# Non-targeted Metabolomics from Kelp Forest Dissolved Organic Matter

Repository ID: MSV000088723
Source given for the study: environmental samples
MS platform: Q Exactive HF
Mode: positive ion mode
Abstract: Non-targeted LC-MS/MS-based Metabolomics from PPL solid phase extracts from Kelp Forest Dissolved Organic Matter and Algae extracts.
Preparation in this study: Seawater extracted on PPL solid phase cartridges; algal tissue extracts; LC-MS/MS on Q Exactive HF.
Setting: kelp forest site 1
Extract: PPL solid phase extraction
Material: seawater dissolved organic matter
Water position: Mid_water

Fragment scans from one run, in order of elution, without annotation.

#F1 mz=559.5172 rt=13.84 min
mz,intensity
559.517,100
355.153,13
217.846,12
303.329,5
485.852,2
167.831,2

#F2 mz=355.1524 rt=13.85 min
mz,intensity
355.153,100
142.939,65

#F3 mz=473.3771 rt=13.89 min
mz,intensity
74.097,100
57.071,5

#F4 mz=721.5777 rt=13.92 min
mz,intensity
397.274,100
371.162,29
218.057,28
721.576,18
343.130,17
303.322,12
372.165,7
256.048,6
72.024,6
467.269,6
483.281,6
98.078,5

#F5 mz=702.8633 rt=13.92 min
mz,intensity
226.951,100
90.977,68
158.964,62
371.161,5
362.925,4

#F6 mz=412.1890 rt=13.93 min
mz,intensity
371.163,100
344.135,17
129.988,11
303.321,5

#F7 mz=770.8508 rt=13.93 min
mz,intensity
226.951,100
90.977,65
158.964,55
217.027,12
362.926,9
371.163,8
217.053,8

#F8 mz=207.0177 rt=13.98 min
mz,intensity
115.964,100
133.975,34
184.002,12
156.991,9
116.972,9

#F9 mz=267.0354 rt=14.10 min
mz,intensity
73.047,100
91.058,91
229.001,33
265.020,28
252.983,24
267.032,18
227.020,13
144.111,9

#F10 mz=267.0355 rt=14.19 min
mz,intensity
73.047,100
91.058,94
229.001,40
252.984,29
265.020,22
267.035,18
227.023,11
247.011,9
211.028,6
251.004,6
248.990,5
225.041,4
250.969,4
114.074,4

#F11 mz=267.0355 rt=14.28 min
mz,intensity
73.047,100
91.058,97
229.002,42
265.019,27
252.984,25
267.035,23
227.022,10
251.006,8
211.028,7
247.012,7
248.989,6
225.043,6
114.074,4

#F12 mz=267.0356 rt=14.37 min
mz,intensity
73.047,100
91.058,95
229.001,32
265.020,25
252.983,24
267.035,19
227.024,10
251.005,9
247.013,7
225.043,5
211.028,5
114.074,4
